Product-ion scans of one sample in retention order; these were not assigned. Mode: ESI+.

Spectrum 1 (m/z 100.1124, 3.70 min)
M/Z: 53.0420 55.0572 58.0679 59.0616 83.0877 100.1136
relative abundance: 34 999 13 26 759 907

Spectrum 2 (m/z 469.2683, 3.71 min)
M/Z: 89.0595 133.0833 134.0898 151.0903 177.1061 177.1161 283.1692 284.1754 284.1985 428.1689 434.4109 452.3479 452.3686 469.2673
relative abundance: 19 29 7 10 5 22 89 87 7 8 28 8 84 999

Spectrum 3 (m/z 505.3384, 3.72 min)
M/Z: 59.0640 89.0620 133.0597 187.1385 187.1579 188.1555 338.2139 362.2210 422.2318 445.3604 469.3931 473.4074 488.2907 505.3376
relative abundance: 255 38 94 45 45 56 75 47 67 52 88 35 72 999

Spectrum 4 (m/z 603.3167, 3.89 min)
M/Z: 95.0896 113.0971 213.0984 229.0164 435.1463 435.1699 491.2012 491.2293 603.3179
relative abundance: 29 345 7 33 12 102 11 75 999

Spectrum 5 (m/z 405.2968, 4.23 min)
M/Z: 57.0735 71.0875 85.1031 113.1316 127.1502 149.0229 238.2230 261.1455 275.1663 279.1530 293.1718 322.2217 344.9967 405.2996
relative abundance: 43 87 28 34 29 260 35 37 40 23 25 22 24 999

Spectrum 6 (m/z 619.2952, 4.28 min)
M/Z: 117.0109 361.1463 417.2036 452.8998 499.3075 533.2308 558.1851 559.1592 560.1688 561.4092 563.2289 589.2841 601.0781 619.2899
relative abundance: 19 59 25 21 33 23 23 41 135 18 35 158 24 999

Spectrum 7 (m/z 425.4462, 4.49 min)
M/Z: 88.0774 88.1135 239.1488 240.1508 365.2130 408.3462 425.4444
relative abundance: 135 999 25 17 14 12 368

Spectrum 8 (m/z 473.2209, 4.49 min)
M/Z: 117.0104 147.0206 147.1178 159.0192 165.0303 210.9906 229.0025 305.0317 361.0950 387.1449 417.1577 473.2199
relative abundance: 17 106 32 15 40 27 36 47 115 12 999 414

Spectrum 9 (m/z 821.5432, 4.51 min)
M/Z: 184.0724 219.1732 350.1688 384.1467 385.1555 568.3381 603.3184 603.3431 762.4913 762.5068 786.5018 804.4939 818.8663 821.5400
relative abundance: 32 157 389 40 33 296 26 26 29 23 902 45 24 999

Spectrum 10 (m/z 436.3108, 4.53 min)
M/Z: 71.0870 127.1481 149.0227 275.1674 293.1713 353.2038 374.2774 375.9372 376.2858 391.2867 418.1612 419.1622 419.3157 436.3058
relative abundance: 33 30 172 48 30 33 55 27 338 73 86 999 271 845

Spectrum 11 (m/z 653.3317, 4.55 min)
M/Z: 189.0265 219.1830 323.1896 383.2173 391.1057 447.1754 653.3358
relative abundance: 37 20 24 79 27 71 999

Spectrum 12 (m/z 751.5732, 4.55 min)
M/Z: 115.1126 117.0943 173.1527 175.1331 231.1975 233.1782 301.1387 360.3268 361.3169 413.2657 414.2674 689.7117 743.0568 751.5690
relative abundance: 25 21 36 16 29 27 17 14 14 490 567 19 33 999

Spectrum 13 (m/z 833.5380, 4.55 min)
M/Z: 219.1710 335.1813 361.3212 417.1605 486.2091 486.2366 498.2224 580.3376 592.2595 648.3314 704.3803 770.5380 798.5063 833.5295
relative abundance: 62 36 40 491 44 31 32 41 339 82 119 39 48 999

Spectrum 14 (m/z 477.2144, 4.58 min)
M/Z: 159.0785 193.0393 213.1610 215.1426 223.0505 241.0616 243.1736 271.2047 279.1161 305.0333 335.1757 361.0966 417.1586 477.2177
relative abundance: 27 21 52 125 171 25 50 181 275 140 537 359 999 72

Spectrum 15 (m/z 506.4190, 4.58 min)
M/Z: 84.0820 88.0704 88.0777 88.1130 256.2638 321.0324 335.1750 377.0928 433.1521 461.3589 471.2244 489.2109 489.2325 506.4212
relative abundance: 9 10 43 751 8 36 9 263 158 22 132 101 17 999

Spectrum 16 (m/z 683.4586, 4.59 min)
M/Z: 59.0624 214.1596 272.2038 336.1926 510.1809 510.1993 511.1966 567.2708 621.3311 622.3096 623.3181 643.2823 663.2556 683.4610
relative abundance: 72 22 18 23 34 24 53 41 32 86 485 78 33 999

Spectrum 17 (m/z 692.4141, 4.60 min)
M/Z: 88.1133 338.3427 506.8011 568.8065 577.5040 605.3322 614.1462 632.1701 643.2731 643.2913 675.3665 692.4198
relative abundance: 182 58 24 50 127 311 52 464 174 174 55 999

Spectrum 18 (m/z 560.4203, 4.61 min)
M/Z: 88.0736 88.1120 525.4696 560.4196
relative abundance: 7 202 24 999

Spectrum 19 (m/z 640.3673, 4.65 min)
M/Z: 223.0514 272.2085 279.1139 280.1175 336.1799 337.1828 454.1245 455.1279 510.1862 511.1879 566.2492 567.2515 622.3115 623.3123
relative abundance: 33 28 29 34 44 37 51 66 128 466 71 285 52 999

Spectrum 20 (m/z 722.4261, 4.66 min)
M/Z: 101.1086 102.1291 223.0507 279.1144 335.1783 433.1499 453.1222 509.1828 565.2476 621.3079 722.4224
relative abundance: 12 235 11 14 16 26 20 90 59 964 999

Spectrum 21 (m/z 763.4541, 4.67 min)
M/Z: 84.0837 142.1419 143.0801 143.1179 143.1545 616.1622 616.2068 621.3072 643.2916 703.2960 704.2941 721.3044 721.3377 722.2353
relative abundance: 34 32 34 658 925 66 26 137 252 999 35 57 29 162

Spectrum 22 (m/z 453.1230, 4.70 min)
M/Z: 129.0045 141.0718 159.0807 175.0181 187.0327 205.0412 211.0506 223.0510 239.0487 241.0632 279.1158 297.1216 397.0580 453.1213
relative abundance: 9 19 8 13 8 30 14 214 17 33 21 18 192 999

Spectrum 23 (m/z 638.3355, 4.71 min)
M/Z: 215.1421 223.0501 271.2040 279.1125 335.1748 397.0580 453.1186 509.1804 565.2423 621.3046 622.7461 622.9415 623.3151 638.3311
relative abundance: 52 71 108 102 164 46 134 311 446 999 43 49 39 105

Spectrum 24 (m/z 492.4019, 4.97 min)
M/Z: 59.0624 74.0983 101.1150 102.1279 149.0242 251.0488 307.0998 307.1095 363.1726 391.2729 419.2388 474.4464 475.3007 492.4026
relative abundance: 80 49 85 999 52 122 54 82 359 21 380 46 482 961

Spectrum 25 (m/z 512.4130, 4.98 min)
M/Z: 89.0611 133.0854 177.1084 327.1992 375.3194 391.3569 407.3554 417.3333 421.3570 435.3434 449.3631 495.3640 495.3927 512.4087
relative abundance: 56 75 40 319 48 67 152 82 50 177 47 46 72 999

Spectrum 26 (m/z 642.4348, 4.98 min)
M/Z: 105.0714 119.0837 385.2865 505.3479 507.3926 507.4028 512.1877 519.3228 601.4398 625.3111 625.3363 625.4069 642.4261
relative abundance: 111 50 60 42 55 69 14 14 45 123 77 999 419

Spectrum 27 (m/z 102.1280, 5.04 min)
M/Z: 57.0758 58.0687 60.0481 60.0849 61.0666 72.0847 74.0991 102.1294
relative abundance: 10 115 558 156 6 17 84 999

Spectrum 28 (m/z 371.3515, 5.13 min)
M/Z: 59.0646 88.1125 100.1076 101.0592 111.0408 129.0530 147.0670 195.0939 259.1805 371.3464
relative abundance: 999 227 279 261 39 717 45 52 239 215

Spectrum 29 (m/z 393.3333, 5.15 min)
M/Z: 57.0736 71.0869 149.0223 150.0256 151.0275 167.0317 168.0363 169.0354 261.1371 263.1525 280.1668 281.1651 375.3543 393.3323
relative abundance: 20 22 444 366 246 63 74 38 18 22 67 43 54 999

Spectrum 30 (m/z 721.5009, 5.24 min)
M/Z: 100.1137 101.1068 184.0725 447.2591 467.3646 549.4834 580.5402 616.1690 616.1923 617.1790 621.3419 622.3477 675.2417 721.4937
relative abundance: 48 64 115 18 44 999 21 126 38 27 31 234 39 296

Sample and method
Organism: Homo sapiens
Sample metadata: method: positive mode; clinical group: control (non-SIDS death); material: postmortem serum
Study: Metabolomics Workbench ST000673 - GNPS - Lipidomics in (SIDS) Sudden Infant Death Syndrome
Keywords: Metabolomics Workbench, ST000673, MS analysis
